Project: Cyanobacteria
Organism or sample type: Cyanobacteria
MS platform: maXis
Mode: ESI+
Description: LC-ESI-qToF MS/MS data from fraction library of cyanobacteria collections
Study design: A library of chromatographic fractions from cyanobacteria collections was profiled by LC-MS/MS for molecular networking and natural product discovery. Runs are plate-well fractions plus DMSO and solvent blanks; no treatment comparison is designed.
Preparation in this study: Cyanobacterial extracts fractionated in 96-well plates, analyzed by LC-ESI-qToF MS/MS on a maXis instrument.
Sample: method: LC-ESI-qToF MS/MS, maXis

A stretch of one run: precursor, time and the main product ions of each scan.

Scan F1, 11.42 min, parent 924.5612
mz,intensity
90.9799,10
92.9820,10
158.9619,18
226.9533,37
267.1299,10
294.9343,12
362.9217,10
397.1664,10
430.9111,16
537.2271,57
538.2382,24
565.9778,11
613.2348,16
645.2626,29
790.0011,13
809.7471,10
919.5726,11
920.5839,12
921.5911,21
922.0090,100
923.0198,27
924.5580,21

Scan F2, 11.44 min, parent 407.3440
mz,intensity
117.0721,5
134.9971,4
169.0875,4
185.1281,4
200.9548,3
205.0492,4
226.9532,7
235.0892,3
253.9950,4
268.1977,4
295.3220,6
315.0919,3
320.8693,4
323.2503,6
340.9557,4
364.9749,3
401.4594,3
404.3902,4
405.2158,3
405.2518,5
405.3350,15
407.3468,100

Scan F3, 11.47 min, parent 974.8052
mz,intensity
158.9640,8
200.9521,9
226.9516,100
260.1242,8
271.0569,9
286.3084,8
294.9371,16
295.9312,14
362.9250,33
423.1477,9
430.9210,46
432.9056,8
494.5686,14
495.5723,14
496.3708,9
566.8788,20
634.8812,11
702.8682,21
775.9974,9
838.8359,12
839.8416,15
868.5472,9

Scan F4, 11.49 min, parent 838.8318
mz,intensity
158.9645,23
226.9520,100
292.9501,8
294.9304,18
294.9769,7
362.9247,16
371.2487,8
373.1531,7
384.1003,8
403.9016,7
430.9093,20
431.9031,7
432.9347,9
463.8665,8
498.9061,16
566.8882,21
586.4523,7
592.8119,7
634.8738,29
702.8649,23
770.8527,11
836.9743,7

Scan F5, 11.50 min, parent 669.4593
mz,intensity
136.0514,10
158.9645,15
181.1316,12
221.1530,11
226.9501,100
236.1433,10
263.1409,14
265.9765,10
311.2899,20
362.9232,36
386.8471,11
430.9097,34
431.9456,11
478.9897,11
496.5838,9
498.9062,24
532.8823,10
572.5809,10
640.9667,10
666.4581,10
667.4841,11
669.4653,72

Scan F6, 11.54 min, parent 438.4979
mz,intensity
181.0913,5
183.0516,6
183.0947,7
207.9749,5
233.9097,5
243.2914,6
252.8766,6
257.1926,5
301.2337,5
304.8957,5
306.8901,6
355.1678,7
362.7617,5
367.4466,5
371.1606,13
372.1661,10
405.3383,5
406.2243,6
421.0212,8
436.2159,5
436.3411,12
438.5017,100

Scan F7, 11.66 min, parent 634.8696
mz,intensity
101.0208,9
158.9643,38
185.8875,9
193.7813,9
226.9530,93
228.9521,14
283.2544,9
294.9486,14
311.2949,11
362.9264,100
363.2101,9
363.7678,10
363.9261,19
430.9149,71
435.0208,9
482.5325,13
487.4469,9
488.5107,10
498.8955,29
521.9075,10
563.5621,9
566.8771,12

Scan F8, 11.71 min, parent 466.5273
mz,intensity
102.0895,10
128.9346,12
135.0527,10
139.0389,10
164.9264,10
197.0777,7
199.0776,8
239.1436,8
243.2482,8
267.1559,7
327.8767,9
329.2366,9
362.9207,7
391.3496,7
414.3066,8
427.3336,7
430.9178,6
463.3124,18
463.7721,9
464.4323,7
464.5167,15
466.5310,100

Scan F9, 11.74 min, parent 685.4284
mz,intensity
122.0992,1
137.0118,1
158.9674,1
226.9490,3
243.9408,1
269.9607,1
425.2791,2
429.4426,1
434.8912,1
461.3153,1
465.3592,1
467.5599,2
480.8647,1
566.8919,2
573.3640,1
613.5988,2
616.5107,1
634.8995,1
660.6598,1
675.4584,1
678.3839,1
685.4347,100

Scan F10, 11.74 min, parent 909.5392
mz,intensity
158.9629,29
198.0036,8
216.9234,9
226.9498,100
362.9243,23
363.9303,8
498.8983,19
537.2274,14
538.2275,9
539.4002,9
566.8875,13
567.8969,10
581.2103,9
582.2571,9
613.2492,11
631.2484,33
632.2568,19
634.8790,16
702.8593,18
770.8602,26
838.8474,13
909.5518,25

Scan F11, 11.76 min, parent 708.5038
mz,intensity
158.9638,11
200.9580,9
226.9501,18
322.3474,9
362.9167,9
433.9170,9
439.2007,58
440.2030,13
451.2828,10
495.2670,100
496.2682,47
497.2675,13
551.3295,57
552.3283,42
607.3918,28
609.3813,14
663.4529,49
664.4530,31
665.4595,9
705.4811,9
706.4805,16
708.5103,68

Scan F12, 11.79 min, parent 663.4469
mz,intensity
226.9523,51
252.8737,13
263.1248,11
294.9476,9
320.8661,9
362.9260,35
430.9129,29
439.1997,20
456.8383,10
456.9447,9
473.3920,9
477.9712,9
487.3232,10
495.2628,41
496.2639,14
498.8979,10
551.3361,25
607.3917,37
608.3986,19
628.4326,9
661.4562,21
663.4518,100

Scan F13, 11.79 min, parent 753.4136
mz,intensity
158.9641,8
226.9487,20
300.9095,7
346.7685,9
362.9279,7
378.9343,8
414.8174,7
420.4911,7
447.8936,8
491.1220,8
619.1874,10
669.9720,7
685.4343,100
686.4383,55
687.4397,13
709.3820,24
710.3761,27
711.3726,21
712.3964,10
726.4682,8
750.5092,12
751.5010,10

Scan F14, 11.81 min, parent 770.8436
mz,intensity
92.9590,12
107.9628,10
108.0832,35
111.0911,14
127.0254,13
158.9645,19
159.9676,10
226.9509,100
227.9542,10
241.0431,11
294.9359,15
362.9265,18
430.9155,73
498.9016,73
499.8962,14
500.9012,21
510.2783,10
531.3463,10
566.8935,48
634.8745,36
670.5793,11
702.8704,21

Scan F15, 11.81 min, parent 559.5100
mz,intensity
142.9473,8
148.9383,8
158.9641,21
218.9269,8
226.9506,16
325.1579,8
338.3444,8
353.0483,8
355.1117,7
356.1701,8
378.8177,8
400.2977,9
420.8880,15
421.1112,8
429.2858,7
480.8293,7
490.0636,8
495.1299,8
517.5010,8
524.3598,8
557.4452,11
559.5163,100

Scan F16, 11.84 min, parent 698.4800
mz,intensity
158.9638,46
202.2208,9
226.9506,100
243.1768,9
263.1311,8
294.9273,13
309.2832,11
359.2567,9
359.9662,8
362.9273,19
430.9130,61
437.2976,8
444.2669,8
498.8960,13
499.8931,10
566.8880,48
585.5609,10
619.3207,8
634.8746,23
681.4613,13
696.6597,18
698.4867,25

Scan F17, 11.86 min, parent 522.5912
mz,intensity
184.8864,3
226.9562,2
234.1928,2
252.8747,2
256.2613,2
256.7745,2
268.2953,3
270.3145,13
271.3152,3
306.2976,2
316.0286,2
320.8549,2
323.2263,3
339.3112,2
377.7143,2
413.1242,3
430.9116,2
456.1190,3
482.9521,3
493.3818,2
520.5402,4
522.5961,100

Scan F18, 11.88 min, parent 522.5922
mz,intensity
158.9594,3
184.8880,4
185.8922,2
216.9493,2
247.1743,2
263.1629,2
270.3152,6
282.3112,3
283.3220,3
294.9523,2
317.9062,2
379.3789,2
430.9318,3
446.0294,2
453.1566,2
464.5152,5
489.3229,2
508.4314,2
519.6302,2
520.5359,2
520.5787,5
522.5948,100

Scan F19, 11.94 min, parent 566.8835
mz,intensity
107.8904,10
158.9633,45
159.9651,9
214.9872,12
224.9394,13
226.9510,100
227.9536,16
235.0618,11
253.1078,13
294.9348,26
295.9378,10
310.3445,10
362.9262,70
371.1680,12
396.2823,10
430.9136,70
431.9190,24
438.1789,10
523.9407,10
563.4617,11
563.8397,10
564.6111,13

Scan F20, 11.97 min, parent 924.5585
mz,intensity
226.9516,23
294.9362,9
362.9271,11
363.9249,12
430.9158,12
537.2210,14
538.2255,11
608.2477,9
641.2813,10
645.2652,22
646.2712,13
789.9869,11
802.5574,8
855.8004,9
888.5521,24
919.5764,16
920.5873,49
921.5950,14
922.0097,100
922.5767,9
923.0067,18
924.5646,38

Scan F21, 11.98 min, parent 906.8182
mz,intensity
90.9972,5
226.9524,100
241.1766,5
294.9330,17
362.9268,35
430.9167,8
498.8958,27
537.2219,8
555.2340,8
566.8990,10
581.2134,7
582.2231,8
587.2529,10
613.2473,8
631.2541,7
632.2578,7
634.8823,24
702.8671,14
770.8526,16
838.8418,8
903.5870,8
904.5687,6

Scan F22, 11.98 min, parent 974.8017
mz,intensity
146.1154,9
158.9653,19
200.9520,14
226.9523,100
227.9488,15
294.9359,20
362.9258,45
364.9417,8
369.0592,9
430.9153,31
431.9154,10
466.5340,17
498.2091,9
565.9080,9
566.8770,11
634.8785,14
702.8595,30
770.8573,16
838.8540,29
906.8141,16
907.8296,9
974.8056,13

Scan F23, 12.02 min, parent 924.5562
mz,intensity
158.9635,19
206.0252,11
226.9521,21
242.9279,11
243.9390,15
263.1183,10
362.9335,21
430.9124,19
447.9099,13
537.2238,34
538.2332,13
579.2775,11
581.2773,16
613.2365,21
642.3041,13
645.2659,42
787.8508,16
919.5831,23
920.5964,22
922.0101,100
923.0191,26
924.5626,19

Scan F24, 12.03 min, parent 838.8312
mz,intensity
110.0177,6
158.9628,29
226.9512,100
227.9603,9
228.9481,5
235.1231,6
352.8245,6
362.9246,39
430.9132,64
498.9022,24
499.8997,6
547.2031,6
566.8890,65
567.8907,8
634.8763,29
702.8666,53
703.8616,10
704.8564,11
739.3311,6
770.8499,20
832.9896,6
838.8313,17

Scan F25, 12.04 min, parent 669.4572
mz,intensity
136.1119,7
139.0742,8
158.9654,14
226.9511,100
243.9379,8
263.1766,9
311.2940,14
352.8394,8
362.9244,23
392.2009,8
430.9127,44
482.5071,9
488.9987,7
490.3903,7
497.1342,9
498.9074,11
532.8344,8
585.5759,7
599.9907,7
610.7435,7
634.8871,11
669.4581,25

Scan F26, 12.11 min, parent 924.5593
mz,intensity
158.9670,19
226.9520,52
294.9426,16
362.9238,19
430.9142,22
468.3003,13
483.2632,12
509.2449,12
537.2288,20
538.2269,15
566.3282,12
566.8782,14
581.2646,12
582.2678,13
645.2609,36
920.5847,13
921.5886,17
921.8937,12
922.0096,100
922.5669,13
923.0319,32
924.5721,29

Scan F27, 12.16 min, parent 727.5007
mz,intensity
158.9624,6
192.0755,4
226.9485,10
242.9317,4
252.8768,3
259.2876,4
317.9282,4
320.8589,4
321.8578,3
400.2502,4
430.9097,7
443.3907,4
558.8607,4
592.8286,4
608.8657,4
685.4365,100
685.5241,6
686.4381,42
687.4396,19
688.4435,5
710.5043,6
711.1039,4

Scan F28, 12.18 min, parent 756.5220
mz,intensity
146.1273,6
158.9654,9
205.1210,5
226.9530,32
227.9556,7
294.9384,5
355.2212,5
362.9234,8
416.1628,5
430.9203,6
488.8626,7
498.8944,6
512.7864,5
624.8431,5
634.9006,6
685.4406,7
686.4309,6
727.5079,5
752.4904,5
753.4187,5
754.0456,5
756.5312,100

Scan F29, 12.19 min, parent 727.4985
mz,intensity
226.9519,12
230.9249,4
320.8771,3
324.9218,4
362.9265,4
403.2784,4
410.9479,3
424.7587,3
424.8823,4
435.8845,3
451.2750,3
493.8784,4
597.3325,4
643.4691,4
666.6337,4
685.1569,4
685.4367,100
686.4392,43
687.4344,18
702.8606,4
727.4918,7
727.5084,11

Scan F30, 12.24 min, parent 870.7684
mz,intensity
116.8549,12
158.9615,32
159.9678,10
207.0808,10
226.9520,100
362.9275,19
363.9307,10
364.9185,9
396.2036,11
430.9095,32
498.9049,10
534.2732,10
566.8908,15
600.3661,9
634.6995,11
634.8823,15
666.9518,14
693.4371,10
702.8596,21
703.8629,15
867.5657,11
867.8149,10

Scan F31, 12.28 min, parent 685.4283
mz,intensity
135.9259,4
158.9650,4
171.0052,4
175.9619,4
226.9513,6
242.9314,3
263.2470,5
272.1031,4
301.2128,4
311.2915,6
313.1306,3
348.0439,4
355.0702,4
358.2008,4
362.9332,4
385.3058,4
404.2650,3
431.8664,3
489.2749,4
667.1663,4
683.6351,5
685.4330,100

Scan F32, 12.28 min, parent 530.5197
mz,intensity
115.9593,9
158.9650,14
213.1584,9
226.9514,100
263.1308,8
273.1842,8
281.2725,8
294.9389,15
296.9417,7
327.0588,8
345.3721,8
347.1979,11
349.1921,8
430.9185,17
433.3980,8
446.3031,12
463.0090,8
495.3553,11
528.4706,12
528.5416,9
529.0089,8
530.5248,27

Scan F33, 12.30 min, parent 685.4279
mz,intensity
136.1139,3
151.1223,3
158.9666,3
159.1254,3
226.9501,7
236.1766,2
267.1686,3
272.2082,3
325.2438,2
336.0127,3
362.9272,5
429.2793,2
430.9173,6
447.8993,3
449.0570,3
520.5769,3
600.3747,3
619.5540,2
656.0634,2
669.1624,2
683.4343,7
685.4345,100

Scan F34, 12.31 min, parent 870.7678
mz,intensity
123.1171,9
151.0538,11
158.9598,12
158.9873,13
226.9504,100
227.9490,14
256.9564,10
294.9378,10
335.1232,10
362.9259,36
382.8838,12
426.9055,10
430.9101,52
498.8970,28
566.8926,33
600.8965,10
633.4906,11
634.8666,13
695.2869,9
702.8060,10
702.8580,13
860.2494,10

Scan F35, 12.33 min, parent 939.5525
mz,intensity
226.9508,31
362.9268,14
430.9156,19
498.9007,7
501.2398,5
524.2868,5
557.2574,5
558.2323,7
566.8857,12
573.2444,22
574.2497,16
597.2008,7
629.2382,22
630.2348,14
634.8716,8
661.2670,14
662.2654,7
770.8441,8
935.5873,17
936.5857,16
937.5961,11
939.5587,100

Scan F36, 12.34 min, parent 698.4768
mz,intensity
158.9610,16
164.1273,9
220.1624,9
226.9503,100
227.9581,9
259.1781,8
261.1815,10
277.1757,9
279.1007,8
294.9336,17
309.2760,10
362.9256,21
425.1517,10
430.9133,72
462.8466,9
498.8975,25
526.3120,12
566.8882,37
631.5339,8
635.8925,9
696.5803,10
698.4797,25

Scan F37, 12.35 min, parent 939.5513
mz,intensity
226.9509,35
362.9240,11
430.9110,14
498.8990,14
501.2257,6
557.2501,8
573.2475,26
574.2488,18
575.2602,10
601.2394,6
602.2445,6
629.2348,31
630.2382,7
631.2388,8
633.2558,7
634.8762,17
661.2632,15
662.2677,18
702.8530,10
935.5861,11
936.5950,10
939.5600,100

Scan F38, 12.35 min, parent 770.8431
mz,intensity
131.9142,5
133.0641,5
158.9618,18
191.1773,5
200.9508,6
201.2117,5
219.1331,5
226.9510,100
227.9539,7
299.9882,5
362.9252,40
391.2000,5
430.9095,26
432.9174,5
498.8996,46
499.9111,7
563.4664,6
566.8882,15
579.5229,5
634.8762,15
702.8655,13
713.5469,6

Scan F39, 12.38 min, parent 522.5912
mz,intensity
158.9613,2
226.9479,3
252.8736,3
254.2878,2
268.2988,2
270.2747,2
270.3134,5
271.2800,2
271.3128,2
317.9245,2
320.8714,2
333.1699,2
361.2985,2
371.3713,2
398.0513,2
415.2591,2
489.2842,2
492.5399,2
503.5126,2
515.5337,2
520.5782,5
522.5961,100

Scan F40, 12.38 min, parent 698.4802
mz,intensity
158.9645,18
183.0948,8
216.9263,10
226.9523,100
243.9470,7
246.9402,7
310.2920,7
311.2975,10
311.9418,8
362.9284,24
364.9751,7
423.1967,7
423.2418,9
430.7344,7
430.9127,62
443.1224,7
498.8995,23
535.0826,7
566.8831,40
634.8838,14
696.6547,9
698.4846,13

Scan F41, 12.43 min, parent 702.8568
mz,intensity
74.9505,5
158.9644,27
183.1001,5
226.9510,100
227.9449,7
255.0587,4
277.0764,4
290.9097,4
294.9378,13
298.9274,5
337.2727,4
362.9269,23
363.9378,5
408.9445,4
430.9131,77
431.0152,5
431.9149,7
498.9014,28
566.8871,12
641.4703,5
698.9588,4
699.5182,5

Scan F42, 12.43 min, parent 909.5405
mz,intensity
158.9643,7
226.9501,100
294.9393,9
362.9271,23
430.9143,23
437.1976,5
498.9007,5
537.2310,11
551.2582,7
555.2338,5
566.8890,19
581.2158,11
587.2520,8
588.2635,9
613.2458,7
631.2536,11
632.2535,11
633.2406,6
634.8734,19
702.8653,26
770.8527,12
906.8194,5

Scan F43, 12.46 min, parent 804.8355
mz,intensity
146.1191,36
158.9636,29
226.9507,100
270.3074,10
294.9430,10
300.9369,10
311.9383,10
337.8468,9
362.9279,51
397.2457,11
401.1384,13
430.9141,42
431.9186,16
498.9077,27
507.1587,11
566.8845,31
634.8629,15
636.8936,10
770.8339,14
800.9141,12
801.6934,13
802.6104,10

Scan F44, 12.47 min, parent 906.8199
mz,intensity
158.9636,14
218.9180,6
226.9512,100
242.9240,6
294.9401,8
362.9243,25
430.9163,24
498.9013,9
537.2368,9
538.2460,8
555.2290,11
566.8881,22
569.2396,6
582.2123,12
587.2537,8
588.2628,6
599.2364,7
631.2507,20
634.8752,21
702.8679,39
770.8489,21
864.0598,6

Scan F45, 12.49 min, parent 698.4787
mz,intensity
158.9641,31
162.1168,7
173.1513,7
189.1573,7
226.9504,100
289.9125,7
310.2778,7
354.1073,7
362.9256,36
369.1691,7
430.9121,83
463.3005,7
465.2001,7
498.8973,12
558.8459,7
566.8856,35
629.4001,7
634.8677,7
694.5842,7
695.6599,7
696.0273,7
698.4793,15

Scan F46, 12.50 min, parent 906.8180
mz,intensity
158.9623,17
226.9503,100
294.9382,16
362.9265,24
430.9096,23
431.9246,7
498.8941,19
499.8834,7
537.2198,7
555.2303,14
556.2329,6
566.8941,21
582.2124,8
613.2440,8
631.2431,14
634.8829,20
635.8818,7
702.8585,31
704.8525,7
746.7776,7
770.8461,11
838.8461,9
